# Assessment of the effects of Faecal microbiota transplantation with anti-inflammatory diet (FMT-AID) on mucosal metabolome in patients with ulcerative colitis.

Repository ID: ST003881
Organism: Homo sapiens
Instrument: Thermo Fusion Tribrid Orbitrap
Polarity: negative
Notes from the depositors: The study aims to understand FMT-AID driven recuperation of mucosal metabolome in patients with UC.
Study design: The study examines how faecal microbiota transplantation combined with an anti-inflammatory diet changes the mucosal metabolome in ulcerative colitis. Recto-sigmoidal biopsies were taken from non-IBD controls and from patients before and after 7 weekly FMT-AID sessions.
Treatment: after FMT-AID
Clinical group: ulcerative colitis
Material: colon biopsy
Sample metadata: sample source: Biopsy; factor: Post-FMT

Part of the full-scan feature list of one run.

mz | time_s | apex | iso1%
130.087 | 161 | 4.0e4 | -
166.015 | 161 | 1.9e4 | -
280.014 | 161 | 8.3e3 | -
160.070 | 161 | 7.3e3 | -
146.046 | 161 | 6.3e3 | -
456.990 | 161 | 6.0e3 | -
248.078 | 161 | 5.9e3 | -
159.030 | 161 | 5.6e3 | -
438.985 | 161 | 5.6e3 | -
72.993 | 162 | 4.8e4 | -
157.901 | 162 | 4.0e4 | -
91.013 | 162 | 3.5e4 | -
232.945 | 162 | 1.3e4 | -
480.067 | 162 | 1.2e4 | -
273.073 | 162 | 1.0e4 | -
212.998 | 162 | 6.7e3 | -
183.066 | 162 | 5.1e3 | -
164.957 | 164 | 5.0e4 | -
200.933 | 164 | 5.4e3 | -
142.953 | 166 | 1.0e4 | -
415.028 | 166 | 8.5e3 | -
241.883 | 168 | 2.6e4 | -
142.914 | 168 | 1.4e4 | -
165.040 | 168 | 8.9e3 | -
178.880 | 168 | 8.0e3 | -
202.916 | 168 | 7.3e3 | -
158.014 | 168 | 6.9e3 | -
75.010 | 168 | 6.9e3 | -
174.023 | 169 | 6.1e4 | -
104.021 | 169 | 1.8e4 | -
281.950 | 169 | 1.2e4 | -
170.941 | 169 | 8.2e3 | -
150.026 | 169 | 7.9e3 | -
235.945 | 169 | 7.8e3 | -
169.051 | 169 | 6.3e3 | -
201.113 | 169 | 6.0e3 | -
198.936 | 171 | 6.0e4 | -
186.904 | 171 | 2.5e4 | -
309.998 | 171 | 1.5e4 | -
399.010 | 171 | 1.2e4 | -
73.970 | 171 | 1.1e4 | -
155.874 | 171 | 1.0e4 | -
180.912 | 171 | 8.0e3 | -
326.904 | 171 | 7.7e3 | -
75.016 | 171 | 6.8e3 | -
180.900 | 171 | 5.2e3 | -
229.012 | 171 | 5.2e3 | -
148.939 | 171 | 5.1e3 | -
242.011 | 173 | 5.7e4 | -
91.013 | 173 | 3.7e4 | -
226.918 | 173 | 3.2e4 | -
173.007 | 173 | 2.0e4 | -
204.967 | 173 | 1.6e4 | -
130.033 | 173 | 1.2e4 | -
370.003 | 173 | 1.1e4 | -
303.981 | 173 | 1.1e4 | -
268.869 | 173 | 8.8e3 | -
196.885 | 173 | 8.5e3 | -
123.946 | 173 | 8.0e3 | -
291.875 | 173 | 7.8e3 | -
116.942 | 173 | 7.8e3 | -
102.949 | 173 | 7.2e3 | -
307.856 | 173 | 5.7e3 | -
248.900 | 175 | 1.7e4 | -
390.981 | 175 | 1.5e4 | -
291.865 | 175 | 1.4e4 | -
304.063 | 175 | 1.3e4 | -
163.941 | 175 | 1.3e4 | -
254.917 | 175 | 1.1e4 | -
232.915 | 175 | 1.0e4 | -
266.090 | 175 | 9.8e3 | -
112.988 | 175 | 8.4e3 | -
248.910 | 175 | 7.7e3 | -
208.932 | 175 | 7.5e3 | -
385.868 | 175 | 7.4e3 | -
197.940 | 175 | 6.5e3 | -
325.073 | 175 | 5.9e3 | -
360.971 | 177 | 6.6e4 | -
302.066 | 177 | 4.2e4 | -
98.956 | 177 | 3.5e4 | -
303.084 | 177 | 3.2e4 | -
329.085 | 177 | 2.0e4 | -
171.027 | 177 | 2.0e4 | -
336.060 | 177 | 1.7e4 | -
285.073 | 177 | 7.4e3 | -
383.115 | 177 | 7.3e3 | -
172.962 | 177 | 6.9e3 | -
422.088 | 177 | 6.8e3 | -
155.071 | 177 | 6.7e3 | -
411.012 | 177 | 5.9e3 | -
179.936 | 178 | 2.0e4 | -
428.958 | 178 | 1.1e4 | -
299.919 | 178 | 7.4e3 | -
320.887 | 178 | 7.2e3 | -
101.005 | 178 | 7.0e3 | -
232.998 | 178 | 6.6e3 | -
184.993 | 178 | 6.3e3 | -
339.992 | 180 | 4.8e4 | -
261.851 | 180 | 1.7e4 | -
190.888 | 180 | 1.3e4 | -
422.941 | 180 | 1.2e4 | -
234.977 | 180 | 8.2e3 | -
112.051 | 180 | 7.6e3 | -
224.999 | 180 | 7.1e3 | -
171.947 | 180 | 6.6e3 | -
420.841 | 180 | 6.1e3 | -
75.001 | 180 | 6.1e3 | -
508.876 | 180 | 5.7e3 | -
329.839 | 180 | 5.2e3 | -
142.996 | 182 | 3.0e4 | -
275.919 | 182 | 1.8e4 | -
258.916 | 182 | 1.3e4 | -
375.878 | 182 | 1.2e4 | -
232.029 | 182 | 1.0e4 | -
100.004 | 182 | 9.5e3 | -
437.906 | 182 | 8.6e3 | -
113.061 | 182 | 7.2e3 | -
160.066 | 182 | 6.4e3 | -
204.034 | 182 | 5.5e3 | -
161.045 | 184 | 8.0e4 | -
164.947 | 184 | 6.1e4 | -
186.929 | 184 | 2.1e4 | -
414.043 | 184 | 1.9e4 | -
205.933 | 184 | 1.5e4 | -
291.884 | 184 | 1.4e4 | -
188.888 | 184 | 9.1e3 | -
309.870 | 184 | 8.9e3 | -
252.904 | 184 | 8.3e3 | -
237.088 | 184 | 7.9e3 | -
316.888 | 184 | 7.2e3 | -
240.871 | 184 | 7.0e3 | -
196.941 | 184 | 6.8e3 | -
238.932 | 184 | 6.2e3 | -
85.029 | 184 | 6.0e3 | -
132.868 | 184 | 5.7e3 | -
146.923 | 185 | 2.8e4 | -
353.896 | 185 | 2.6e4 | -
376.086 | 185 | 1.2e4 | -
219.931 | 185 | 1.1e4 | -
325.862 | 185 | 9.2e3 | -
421.884 | 185 | 8.2e3 | -
309.857 | 185 | 7.0e3 | -
137.036 | 185 | 7.0e3 | -
75.010 | 185 | 6.3e3 | -
277.877 | 185 | 5.2e3 | -
236.930 | 187 | 2.2e4 | -
190.072 | 187 | 1.7e4 | -
159.894 | 187 | 1.3e4 | -
112.988 | 187 | 7.9e3 | -
126.905 | 187 | 6.1e3 | -
361.974 | 187 | 5.1e3 | -
105.017 | 189 | 3.1e4 | -
391.900 | 189 | 2.6e4 | -
361.091 | 189 | 2.1e4 | -
257.078 | 189 | 1.5e4 | -
248.919 | 189 | 1.2e4 | -
384.936 | 189 | 6.0e3 | -
649.092 | 191 | 1.2e4 | -
143.933 | 191 | 1.0e4 | -
163.897 | 191 | 9.4e3 | -
536.823 | 191 | 8.7e3 | -
67.905 | 191 | 7.1e3 | -
232.935 | 191 | 6.9e3 | -
139.040 | 191 | 6.5e3 | -
272.967 | 191 | 5.9e3 | -
90.908 | 191 | 5.4e3 | -
633.127 | 192 | 4.9e4 | 25
207.015 | 192 | 4.8e4 | -
655.109 | 192 | 1.4e4 | -
102.933 | 192 | 9.7e3 | -
322.887 | 192 | 9.3e3 | -
173.118 | 192 | 7.9e3 | -
443.866 | 192 | 7.1e3 | -
305.018 | 194 | 2.6e4 | -
451.121 | 194 | 2.0e4 | -
196.985 | 194 | 1.5e4 | -
160.893 | 194 | 1.3e4 | -
664.057 | 194 | 1.2e4 | -
430.992 | 194 | 1.0e4 | -
437.009 | 194 | 9.8e3 | -
356.831 | 194 | 9.1e3 | -
243.947 | 194 | 8.3e3 | -
359.871 | 194 | 8.1e3 | -
159.103 | 194 | 6.5e3 | -
336.891 | 194 | 6.1e3 | -
111.045 | 194 | 4.8e3 | -
369.022 | 196 | 3.6e4 | -
307.034 | 196 | 9.3e3 | -
325.901 | 196 | 7.5e3 | -
168.030 | 196 | 6.3e3 | -
202.072 | 196 | 5.4e3 | -
97.959 | 196 | 4.7e3 | -
91.013 | 198 | 3.5e4 | -
218.067 | 198 | 3.3e4 | -
162.893 | 198 | 2.0e4 | -
267.064 | 198 | 1.4e4 | -
251.938 | 198 | 8.4e3 | -
404.179 | 200 | 3.7e4 | -
146.923 | 200 | 2.5e4 | -
184.890 | 200 | 8.5e3 | -
